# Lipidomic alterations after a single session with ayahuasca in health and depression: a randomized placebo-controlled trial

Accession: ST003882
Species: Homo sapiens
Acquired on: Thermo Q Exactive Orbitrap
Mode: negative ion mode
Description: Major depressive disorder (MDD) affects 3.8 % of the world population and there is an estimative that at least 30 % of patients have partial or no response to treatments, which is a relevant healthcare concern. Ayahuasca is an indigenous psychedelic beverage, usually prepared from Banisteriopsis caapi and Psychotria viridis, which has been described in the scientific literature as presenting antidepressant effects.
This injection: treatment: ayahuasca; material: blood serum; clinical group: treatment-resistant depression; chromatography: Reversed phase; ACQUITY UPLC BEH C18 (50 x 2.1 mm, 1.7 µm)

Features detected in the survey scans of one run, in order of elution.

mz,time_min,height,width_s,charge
548.258,8.12,3.1e5,50,-
213.016,8.12,1.3e5,12,-
169.017,8.12,1.1e5,21,-
276.943,8.12,1.1e5,38,-
409.332,8.12,1.1e5,9,-
130.992,8.12,9.1e4,8,-
624.236,8.13,1.9e5,32,-
100.934,8.13,1.6e5,11,-
681.578,8.13,1.5e5,15,-
431.228,8.13,1.4e5,21,-
331.140,8.13,1.4e5,23,-
463.293,8.13,9.2e4,13,-
241.145,8.14,1.4e5,15,-
625.237,8.14,1.3e5,27,-
359.208,8.14,1.1e5,7,-
125.043,8.14,1.0e5,83,-
125.097,8.15,2.1e5,23,-
763.587,8.15,1.7e5,20,-
449.099,8.15,1.5e5,7,-
257.240,8.15,1.4e5,27,-
461.240,8.15,1.2e5,17,-
471.262,8.15,8.5e4,12,-
137.027,8.16,3.7e5,18,-
259.155,8.16,1.4e5,16,-
227.129,8.16,1.3e5,16,-
243.160,8.16,1.0e5,53,-
197.963,8.16,9.6e4,5,-
597.255,8.16,7.8e4,6,-
350.850,8.16,7.8e4,6,-
248.080,8.18,2.0e5,5,-
302.999,8.18,1.1e5,14,-
332.884,8.18,8.8e4,8,-
525.330,8.18,8.4e4,7,-
321.156,8.18,7.6e4,8,-
202.030,8.19,2.1e5,10,-
116.080,8.19,1.1e5,10,-
466.041,8.19,1.1e5,15,-
229.144,8.19,1.1e5,8,-
415.198,8.19,1.0e5,10,-
363.043,8.19,1.0e5,6,-
345.228,8.19,9.8e4,5,-
466.282,8.20,2.6e5,5,-
351.221,8.20,1.8e5,53,-
538.999,8.20,1.6e5,9,-
140.972,8.20,1.6e5,32,-
171.066,8.20,1.4e5,7,-
319.034,8.20,1.4e5,16,-
330.893,8.20,1.2e5,10,-
314.980,8.20,1.2e5,10,-
393.171,8.20,1.1e5,11,-
127.997,8.20,1.0e5,11,-
159.976,8.20,8.1e4,5,-
844.608,8.21,4.3e5,39,1
465.583,8.21,2.5e5,10,-
843.592,8.21,2.2e5,35,-
199.045,8.21,2.1e5,10,-
355.010,8.21,1.7e5,22,-
227.165,8.21,1.7e5,46,-
466.265,8.21,1.6e5,5,-
434.933,8.21,1.4e5,28,-
173.118,8.21,1.4e5,4,-
157.051,8.21,1.3e5,36,-
440.251,8.21,1.2e5,12,-
442.285,8.21,1.1e5,7,-
225.113,8.21,9.9e4,15,-
141.011,8.23,3.1e5,18,-
857.519,8.23,2.9e5,5,1
323.220,8.23,1.6e5,6,-
568.225,8.23,1.4e5,8,-
239.129,8.23,1.4e5,25,-
586.334,8.23,9.9e4,5,-
371.208,8.23,8.4e4,4,-
314.916,8.23,8.3e4,3,-
543.320,8.24,1.1e5,16,-
390.295,8.24,1.1e5,5,-
178.124,8.24,9.8e4,5,-
842.591,8.25,3.8e5,45,-
465.041,8.25,3.7e5,11,-
217.014,8.25,2.5e5,22,-
833.518,8.25,1.9e5,7,-
717.462,8.25,1.5e5,8,-
338.240,8.25,1.1e5,7,-
465.430,8.28,4.2e5,19,-
282.252,8.28,1.3e5,17,-
239.093,8.28,1.1e5,6,-
561.451,8.28,1.0e5,12,-
217.108,8.28,9.8e4,15,-
182.989,8.28,9.2e4,6,-
532.287,8.29,1.9e5,15,-
301.129,8.29,1.2e5,11,-
215.165,8.29,1.1e5,3,-
509.358,8.30,2.1e5,9,-
329.160,8.30,1.7e5,26,-
256.946,8.30,1.5e5,6,-
245.103,8.30,1.1e5,17,-
147.963,8.30,1.0e5,22,-
271.228,8.31,2.0e5,7,-
270.252,8.31,1.8e5,45,-
141.062,8.31,1.7e5,32,-
365.032,8.31,1.5e5,18,-
415.233,8.31,1.5e5,34,-
287.045,8.31,1.5e5,15,-
291.008,8.31,1.3e5,13,-
403.196,8.31,1.3e5,12,-
465.032,8.32,2.9e5,7,-
253.217,8.32,2.5e5,61,-
597.218,8.32,2.3e5,50,-
304.964,8.32,1.6e5,26,-
431.228,8.32,1.6e5,16,-
816.577,8.32,1.1e5,7,-
373.186,8.34,1.9e5,37,-
300.081,8.34,1.9e5,25,-
112.002,8.34,1.8e5,9,-
509.350,8.34,1.7e5,6,-
366.270,8.34,1.5e5,10,-
275.150,8.34,1.5e5,6,-
274.962,8.34,1.3e5,6,-
633.494,8.34,1.3e5,9,-
599.215,8.34,1.2e5,13,-
465.575,8.35,3.9e5,7,-
377.003,8.35,1.7e5,25,-
551.343,8.35,1.1e5,4,-
463.328,8.35,1.0e5,11,-
341.196,8.35,9.0e4,6,-
141.012,8.36,2.4e5,7,-
327.254,8.36,1.5e5,14,-
390.296,8.36,1.2e5,15,-
448.292,8.36,1.1e5,7,-
466.035,8.36,1.0e5,7,-
158.989,8.36,9.9e4,4,-
229.108,8.36,9.6e4,10,-
183.033,8.37,2.0e5,23,-
376.296,8.37,1.6e5,7,-
438.277,8.37,1.6e5,25,-
387.203,8.37,1.6e5,28,-
775.613,8.37,1.4e5,5,-
289.129,8.37,1.2e5,6,-
116.929,8.37,1.1e5,8,-
318.995,8.38,2.2e5,30,-
243.124,8.38,1.7e5,24,-
248.080,8.38,1.7e5,10,-
125.043,8.38,1.1e5,15,-
408.869,8.38,1.0e5,7,-
187.134,8.38,9.2e4,7,-
162.020,8.40,1.5e5,34,-
485.213,8.40,1.3e5,25,-
525.330,8.40,1.3e5,11,-
227.129,8.40,1.2e5,7,-
242.176,8.41,2.6e5,48,-
146.025,8.41,2.4e5,18,-
178.095,8.41,1.6e5,7,-
301.166,8.41,1.6e5,8,-
471.262,8.41,1.2e5,4,-
301.078,8.41,1.2e5,7,-
223.028,8.41,1.1e5,6,-
465.567,8.42,3.0e5,7,-
407.293,8.42,2.3e5,6,-
100.934,8.42,1.8e5,19,-
216.917,8.42,1.4e5,30,-
141.024,8.42,1.3e5,32,-
495.317,8.42,1.3e5,23,-
581.479,8.42,1.2e5,4,-
257.240,8.43,1.7e5,12,-
168.030,8.43,1.3e5,6,-
466.433,8.44,1.6e5,23,-
213.015,8.44,1.3e5,9,-
149.009,8.44,1.2e5,7,-
475.253,8.44,1.1e5,9,-
379.252,8.46,2.7e5,45,-
525.250,8.46,2.6e5,7,-
484.313,8.46,1.7e5,9,-
433.209,8.46,1.2e5,7,-
389.182,8.46,1.2e5,19,-
563.235,8.47,4.5e5,6,1
427.214,8.47,1.9e5,5,-
463.328,8.47,1.9e5,4,-
118.969,8.47,1.8e5,17,-
257.140,8.47,1.7e5,49,-
411.348,8.47,1.6e5,35,-
687.541,8.47,1.5e5,14,-
264.946,8.47,1.5e5,19,-
241.145,8.47,1.3e5,4,-
423.260,8.47,1.2e5,4,-
351.252,8.47,1.1e5,7,-
331.140,8.48,2.0e5,34,-
300.263,8.48,1.7e5,37,-
280.236,8.48,1.7e5,32,-
535.472,8.48,1.4e5,14,-
317.196,8.48,1.3e5,4,-
375.293,8.49,4.4e5,29,-
465.048,8.49,4.2e5,17,-
487.290,8.49,3.1e5,57,-
418.326,8.49,2.8e5,10,-
663.528,8.49,1.7e5,12,-
816.576,8.49,1.5e5,8,-
375.203,8.49,1.5e5,20,-
593.515,8.49,1.5e5,6,-
519.350,8.49,1.4e5,10,-
271.228,8.49,1.4e5,10,-
465.582,8.50,4.2e5,9,1
